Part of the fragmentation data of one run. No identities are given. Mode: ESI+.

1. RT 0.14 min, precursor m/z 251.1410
m/z: 233.859 224.090 207.807 204.104 203.107 186.093 150.833 148.078 147.081 118.865 105.901 104.071 58.985 58.086
RelativeIntensity: 0.061 0.095 0.098 1.000 0.231 0.110 0.070 0.793 0.232 0.067 0.063 0.208 0.059 0.066

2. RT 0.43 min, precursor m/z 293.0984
m/z: 284.065 258.203 252.791 247.092 246.105 244.118 208.187 207.795 160.060 132.066 101.126 89.968 80.078 74.068
RelativeIntensity: 0.104 0.026 0.023 0.072 0.027 0.023 0.026 0.042 1.000 0.269 0.024 0.045 0.027 0.024

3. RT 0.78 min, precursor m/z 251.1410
m/z: 216.103 207.789 204.104 203.107 186.093 148.078 147.081 136.046 133.864 110.852 104.071 89.966 60.048 56.042
RelativeIntensity: 0.082 0.114 1.000 0.229 0.097 0.631 0.189 0.074 0.068 0.072 0.119 0.130 0.067 0.068

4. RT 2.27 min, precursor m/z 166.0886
m/z: 162.008 143.997 139.123 139.087 130.067 125.986 120.081 102.970 84.960
RelativeIntensity: 0.079 0.442 0.028 0.349 0.051 0.409 0.029 0.067 1.000

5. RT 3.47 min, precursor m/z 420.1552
m/z: 389.787 299.080 284.065 163.042 145.032
RelativeIntensity: 0.024 0.668 0.033 1.000 0.102

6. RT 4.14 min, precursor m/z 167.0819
m/z: 167.082 162.007 143.997 138.091 130.067 125.986 121.076 121.065 102.970 84.960
RelativeIntensity: 0.057 0.064 0.438 0.023 0.047 0.380 0.054 0.028 0.060 1.000

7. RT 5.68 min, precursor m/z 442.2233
m/z: 396.152 389.843 389.780 389.747 373.424 357.181 321.147 305.132 303.137 284.066 238.876 207.779 191.085 143.865
RelativeIntensity: 0.040 0.023 0.038 0.040 0.022 0.035 0.347 0.022 0.373 0.069 0.021 0.023 1.000 0.022

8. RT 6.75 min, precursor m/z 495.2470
m/z: 420.071 418.680 389.786 374.226 374.170 339.099 338.753 332.992 329.681 284.066 257.325 207.768 177.055 166.086
RelativeIntensity: 0.030 0.044 0.079 0.033 1.000 0.029 0.029 0.036 0.031 0.086 0.032 0.043 0.089 0.220

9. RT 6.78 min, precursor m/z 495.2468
m/z: 472.666 469.366 440.936 389.796 374.225 374.171 333.050 329.698 290.006 288.084 284.065 177.055 166.086 132.993
RelativeIntensity: 0.055 0.044 0.038 0.076 0.061 1.000 0.039 0.051 0.037 0.131 0.132 0.176 0.212 0.038

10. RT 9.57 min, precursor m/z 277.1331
m/z: 268.741 258.819 257.260 251.768 229.119 221.115 220.112 190.022 178.103 171.223 131.936 125.918 115.023 93.125
RelativeIntensity: 0.032 0.040 0.051 0.036 0.040 0.064 1.000 0.039 0.039 0.036 0.036 0.037 0.052 0.034

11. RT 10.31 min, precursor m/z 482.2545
m/z: 472.662 448.690 418.691 389.762 389.731 361.179 343.168 284.066 231.116 207.766 175.999
RelativeIntensity: 0.029 0.029 0.024 0.041 0.027 0.479 0.294 0.079 1.000 0.028 0.022

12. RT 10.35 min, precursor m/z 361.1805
m/z: 347.183 335.085 284.065 263.942 257.310 254.922 243.116 231.116 207.767 125.909 95.870 89.961 89.938 85.025
RelativeIntensity: 0.028 0.029 0.100 0.031 0.031 0.027 0.040 1.000 0.044 0.033 0.028 0.049 0.028 0.028

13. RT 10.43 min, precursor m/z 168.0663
m/z: 168.066 162.007 143.997 125.986 102.970 84.960
RelativeIntensity: 0.065 0.069 0.433 0.401 0.063 1.000

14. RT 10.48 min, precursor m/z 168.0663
m/z: 168.066 162.008 143.997 125.986 102.970 89.962 84.960
RelativeIntensity: 0.060 0.054 0.420 0.391 0.060 0.022 1.000

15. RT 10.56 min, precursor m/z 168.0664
m/z: 168.066 162.008 143.997 125.987 102.971 84.960
RelativeIntensity: 0.046 0.067 0.402 0.396 0.055 1.000

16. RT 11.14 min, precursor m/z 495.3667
m/z: 418.675 389.764 374.291 373.447 356.280 338.269 329.683 320.260 284.066 256.191 238.181 207.773 159.981 125.908
RelativeIntensity: 0.084 0.152 0.135 0.068 0.508 0.617 0.134 0.197 0.192 0.906 1.000 0.087 0.064 0.064

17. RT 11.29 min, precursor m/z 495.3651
m/z: 448.706 389.788 374.291 356.280 338.270 329.659 320.259 284.067 274.340 257.250 256.191 238.181 216.160 198.149
RelativeIntensity: 0.116 0.167 0.230 0.709 0.935 0.089 0.201 0.213 0.088 0.082 0.932 1.000 0.580 0.188

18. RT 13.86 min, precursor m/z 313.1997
m/z: 284.066 277.216 272.155 271.151 207.771 200.165 89.962
RelativeIntensity: 0.070 0.075 0.119 1.000 0.023 0.219 0.031

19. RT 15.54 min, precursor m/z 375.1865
m/z: 355.427 335.194 330.124 284.066 271.122 257.284 253.111 233.115 232.112 207.771 173.905 145.084 144.081 143.993
RelativeIntensity: 0.032 0.032 0.146 0.125 0.100 0.037 0.037 0.100 1.000 0.053 0.033 0.032 0.304 0.032

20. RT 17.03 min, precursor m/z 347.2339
m/z: 311.778 302.020 284.065 257.241 242.075 235.152 234.149 189.147 188.144 168.017 143.884 89.963
RelativeIntensity: 0.021 0.123 0.078 0.024 0.022 0.082 1.000 0.026 0.185 0.022 0.021 0.030

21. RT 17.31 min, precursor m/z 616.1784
m/z: 570.173 558.167 557.164 543.147 537.184 389.775 389.754 329.672 284.066 207.782
RelativeIntensity: 0.021 0.386 1.000 0.035 0.021 0.029 0.020 0.024 0.044 0.024

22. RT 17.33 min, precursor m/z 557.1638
m/z: 557.162 539.214 499.153 498.150 484.136 389.780 284.066
RelativeIntensity: 0.028 0.020 0.334 1.000 0.031 0.031 0.047

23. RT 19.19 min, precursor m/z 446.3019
m/z: 418.688 389.745 329.726 316.210 315.206 287.211 284.065 257.282 250.002 207.770 188.143 174.128 159.050 142.031
RelativeIntensity: 0.081 0.130 0.056 0.081 1.000 0.850 0.151 0.070 0.059 0.059 0.050 0.119 0.047 0.052

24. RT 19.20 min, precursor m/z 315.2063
m/z: 304.190 287.211 284.066 257.323 257.100 250.311 249.987 242.134 207.769 118.970 111.106 102.911 89.957 84.886
RelativeIntensity: 0.043 1.000 0.137 0.061 0.033 0.034 0.036 0.039 0.047 0.035 0.041 0.039 0.052 0.033

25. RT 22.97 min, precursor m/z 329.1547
m/z: 319.801 284.066 257.315 257.302 252.998 251.001 210.099 209.096 207.764 174.993 166.175 98.984 89.959 81.945
RelativeIntensity: 0.062 0.219 0.062 0.061 0.283 0.088 0.105 1.000 0.091 0.138 0.068 0.135 0.071 0.062

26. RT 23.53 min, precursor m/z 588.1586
m/z: 537.798 533.383 472.678 468.085 467.084 389.777 385.750 378.666 336.291 285.175 284.066 250.009 207.767 192.850
RelativeIntensity: 0.054 0.051 0.055 0.071 1.000 0.135 0.051 0.047 0.050 0.052 0.157 0.050 0.065 0.047

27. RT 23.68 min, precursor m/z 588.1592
m/z: 542.231 472.658 467.084 414.345 389.776 389.739 351.075 340.959 329.685 284.067 260.195 207.770 189.103 163.814
RelativeIntensity: 0.076 0.059 1.000 0.043 0.066 0.116 0.048 0.047 0.051 0.169 0.050 0.069 0.042 0.044

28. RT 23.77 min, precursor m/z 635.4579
m/z: 600.438 599.435 472.690 418.719 389.782 378.231 373.227 360.220 356.219 355.216 338.209 337.205 329.670 284.066
RelativeIntensity: 0.189 1.000 0.030 0.031 0.059 0.056 0.113 0.033 0.049 0.709 0.050 0.552 0.040 0.071

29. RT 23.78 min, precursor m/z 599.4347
m/z: 472.687 468.877 448.714 425.340 418.713 389.772 355.216 338.209 337.205 329.666 284.067 258.242 250.014 207.774
RelativeIntensity: 0.077 0.072 0.117 0.066 0.088 0.132 0.522 0.087 1.000 0.091 0.180 0.067 0.075 0.099

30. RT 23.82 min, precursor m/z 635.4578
m/z: 600.438 599.435 472.688 448.703 389.780 373.227 356.220 355.216 338.210 337.206 335.201 329.659 319.194 284.066
RelativeIntensity: 0.243 1.000 0.053 0.048 0.101 0.159 0.092 0.798 0.045 0.564 0.045 0.044 0.049 0.108

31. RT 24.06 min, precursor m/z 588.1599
m/z: 579.403 549.115 529.506 472.652 467.082 448.748 438.701 389.788 389.764 329.780 329.694 284.065 250.001 207.762
RelativeIntensity: 0.073 0.053 0.049 0.048 1.000 0.072 0.051 0.075 0.095 0.054 0.087 0.161 0.047 0.095

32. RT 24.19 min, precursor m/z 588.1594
m/z: 554.204 537.763 468.085 467.082 448.785 418.671 389.852 389.798 329.718 323.048 284.065 257.311 249.991 207.776
RelativeIntensity: 0.058 0.064 0.068 1.000 0.062 0.068 0.052 0.142 0.058 0.045 0.129 0.055 0.046 0.090

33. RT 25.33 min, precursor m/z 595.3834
m/z: 510.276 509.273 470.245 469.242 448.804 418.680 389.780 389.748 375.198 331.173 284.066 243.121 207.754 199.095
RelativeIntensity: 0.262 1.000 0.065 0.278 0.059 0.059 0.097 0.063 0.065 0.113 0.156 0.058 0.068 0.059

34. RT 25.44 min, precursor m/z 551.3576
m/z: 466.251 465.247 448.803 425.215 418.682 389.771 373.453 335.177 303.142 287.147 284.066 207.764 199.094 180.898
RelativeIntensity: 0.193 1.000 0.077 0.491 0.110 0.170 0.078 0.065 0.086 0.273 0.208 0.072 0.088 0.069

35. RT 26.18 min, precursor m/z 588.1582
m/z: 537.770 467.085 448.726 418.683 389.716 341.248 329.676 284.067 262.102 257.294 257.272 231.853 171.088 167.047
RelativeIntensity: 0.058 1.000 0.052 0.057 0.061 0.054 0.075 0.172 0.055 0.057 0.049 0.053 0.050 0.050

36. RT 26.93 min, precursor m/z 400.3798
m/z: 389.783 329.654 312.299 311.295 284.067 274.341 257.286
RelativeIntensity: 0.041 0.022 0.209 1.000 0.054 0.020 0.022

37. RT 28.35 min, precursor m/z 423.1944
m/z: 418.705 389.775 335.197 317.913 301.159 300.146 284.066 280.180 279.175 228.744 207.779 172.838 133.065 120.152
RelativeIntensity: 0.099 0.212 0.084 0.069 0.207 0.153 0.240 0.184 1.000 0.077 0.098 0.072 0.484 0.070

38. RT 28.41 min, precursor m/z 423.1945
m/z: 418.708 389.809 335.199 319.169 301.158 284.067 280.178 279.175 257.259 250.013 169.211 155.970 134.069 133.065
RelativeIntensity: 0.035 0.071 0.030 0.028 0.240 0.081 0.150 1.000 0.026 0.032 0.024 0.028 0.043 0.512

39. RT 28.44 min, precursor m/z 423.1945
m/z: 418.680 389.810 389.785 365.194 319.168 302.161 301.157 284.066 280.178 279.175 250.000 207.789 134.069 133.065
RelativeIntensity: 0.033 0.024 0.047 0.131 0.047 0.046 0.206 0.074 0.205 1.000 0.025 0.025 0.036 0.503

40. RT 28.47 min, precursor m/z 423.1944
m/z: 418.705 389.800 389.776 389.755 389.735 319.167 301.157 284.067 280.179 279.175 257.259 207.786 134.069 133.066
RelativeIntensity: 0.028 0.036 0.030 0.028 0.023 0.054 0.203 0.089 0.177 1.000 0.026 0.035 0.029 0.509

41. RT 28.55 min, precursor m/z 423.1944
m/z: 419.334 389.768 365.195 363.862 330.833 319.169 301.158 284.066 280.179 279.175 257.295 207.781 133.066 129.934
RelativeIntensity: 0.037 0.087 0.258 0.038 0.042 0.036 0.243 0.150 0.195 1.000 0.049 0.060 0.482 0.039

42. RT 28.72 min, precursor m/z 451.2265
m/z: 448.662 418.659 389.788 335.159 321.148 304.139 303.137 284.066 257.316
RelativeIntensity: 0.020 0.027 0.050 0.021 0.034 0.133 1.000 0.057 0.021

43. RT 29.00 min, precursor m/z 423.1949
m/z: 389.770 342.182 319.168 302.161 301.157 284.066 280.178 279.175 207.776 173.096
RelativeIntensity: 0.024 0.024 0.087 0.112 1.000 0.052 0.048 0.355 0.024 0.021

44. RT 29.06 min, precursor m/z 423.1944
m/z: 418.670 411.737 389.798 323.080 319.167 302.161 301.157 284.067 280.178 279.175 256.944 249.991 165.975 154.130
RelativeIntensity: 0.038 0.025 0.047 0.021 0.079 0.141 1.000 0.085 0.043 0.388 0.022 0.025 0.021 0.022

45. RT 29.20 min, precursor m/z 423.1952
m/z: 418.681 411.492 389.826 377.329 319.169 302.161 301.158 284.067 279.175 257.313 222.796 207.780 143.874 110.136
RelativeIntensity: 0.032 0.026 0.066 0.026 0.095 0.081 1.000 0.073 0.257 0.025 0.033 0.030 0.033 0.024

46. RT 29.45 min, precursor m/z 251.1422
m/z: 209.765 207.790 204.105 204.077 203.108 202.202 195.814 148.078 147.082 104.071 89.961 86.073 56.972
RelativeIntensity: 0.053 0.088 1.000 0.056 0.235 0.059 0.054 0.632 0.147 0.219 0.070 0.053 0.050

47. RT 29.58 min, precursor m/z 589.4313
m/z: 472.677 468.086 467.085 418.701 395.052 393.213 389.812 389.776 284.067 257.296 254.260 237.109 233.200 207.775
RelativeIntensity: 0.098 0.137 1.000 0.099 0.055 0.132 0.071 0.127 0.192 0.077 0.059 0.055 0.056 0.079

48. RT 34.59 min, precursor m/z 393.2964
m/z: 389.799 373.434 329.681 284.065 281.172 279.770 257.219 238.201 207.799 203.106 166.139 155.821 143.866 129.850
RelativeIntensity: 0.182 0.065 0.059 0.216 1.000 0.061 0.061 0.060 0.059 0.060 0.058 0.065 0.069 0.060

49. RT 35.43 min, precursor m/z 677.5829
m/z: 646.190 537.790 472.664 396.328 395.328 389.788 378.319 377.317 359.306 335.305 331.312 285.068 284.066 257.319
RelativeIntensity: 0.043 0.025 0.032 0.024 0.366 0.052 0.105 1.000 0.194 0.031 0.039 0.025 0.072 0.028

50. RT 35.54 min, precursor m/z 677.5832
m/z: 646.183 472.702 418.724 396.332 395.328 389.822 389.802 378.318 377.317 359.307 335.307 331.311 284.067
RelativeIntensity: 0.040 0.027 0.029 0.027 0.368 0.024 0.028 0.071 1.000 0.170 0.033 0.052 0.055

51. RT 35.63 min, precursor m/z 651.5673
m/z: 646.242 396.331 395.328 389.749 378.320 377.317 369.312 359.307 352.304 351.301 335.308 333.291 331.311 284.067
RelativeIntensity: 0.039 0.055 0.349 0.035 0.124 1.000 0.079 0.151 0.024 0.218 0.034 0.031 0.048 0.042

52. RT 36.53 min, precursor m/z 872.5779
m/z: 594.280 593.277 592.270 561.251 534.260 533.256
RelativeIntensity: 0.312 1.000 0.193 0.022 0.215 0.685

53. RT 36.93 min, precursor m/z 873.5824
m/z: 595.284 594.281 593.277 592.270 561.251 535.263 534.260 533.256
RelativeIntensity: 0.070 0.454 1.000 0.176 0.022 0.046 0.309 0.677

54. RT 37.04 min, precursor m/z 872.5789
m/z: 594.281 593.277 592.270 561.251 534.260 533.256
RelativeIntensity: 0.320 1.000 0.193 0.020 0.223 0.691

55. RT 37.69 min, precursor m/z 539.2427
m/z: 524.219 523.211 511.205 510.204 500.841 418.673 389.768 389.735 329.654 328.951 284.067 283.969 207.814 146.155
RelativeIntensity: 0.279 0.044 0.096 1.000 0.045 0.041 0.095 0.045 0.070 0.041 0.107 0.040 0.046 0.040

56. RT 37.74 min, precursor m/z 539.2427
m/z: 525.219 524.220 523.214 511.208 510.204 471.729 448.673 418.698 389.764 320.128 284.067 250.008 207.823 149.913
RelativeIntensity: 0.043 0.182 0.057 0.098 1.000 0.056 0.057 0.053 0.098 0.046 0.149 0.052 0.058 0.042

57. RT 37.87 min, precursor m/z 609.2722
m/z: 577.241 560.243 559.236 537.750 532.245 531.241 515.246 503.249 448.688 389.778 388.345 373.438 284.067 207.816
RelativeIntensity: 0.121 0.089 0.313 0.085 0.156 1.000 0.196 0.071 0.089 0.171 0.065 0.069 0.180 0.065

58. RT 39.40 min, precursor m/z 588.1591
m/z: 537.763 468.082 467.083 448.660 435.207 389.781 389.751 373.452 284.066 257.320 249.994 207.814 203.759 189.808
RelativeIntensity: 0.046 0.043 1.000 0.045 0.037 0.106 0.068 0.044 0.156 0.046 0.048 0.056 0.038 0.039

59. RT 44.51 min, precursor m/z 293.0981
m/z: 284.067 257.317 247.093 232.863 228.753 173.784 161.065 160.061 149.082 132.066 125.908 101.879 100.882 89.963
RelativeIntensity: 0.109 0.027 0.093 0.027 0.032 0.027 0.037 1.000 0.033 0.300 0.031 0.028 0.027 0.036

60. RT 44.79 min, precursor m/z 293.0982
m/z: 284.066 250.891 249.979 247.093 242.935 237.113 207.796 170.204 160.061 143.866 132.066 89.962 80.005 71.016
RelativeIntensity: 0.099 0.030 0.039 0.091 0.027 0.047 0.037 0.030 1.000 0.033 0.272 0.041 0.027 0.030

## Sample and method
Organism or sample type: Pseudomonas
Preparation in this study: Bacterial isolates cultured, extracted, and analysed by LC-MS on a Thermo Exactive mass spectrometer with Dionex UltiMate 3000 U-HPLC.
Sample: strain: KRD205
Study: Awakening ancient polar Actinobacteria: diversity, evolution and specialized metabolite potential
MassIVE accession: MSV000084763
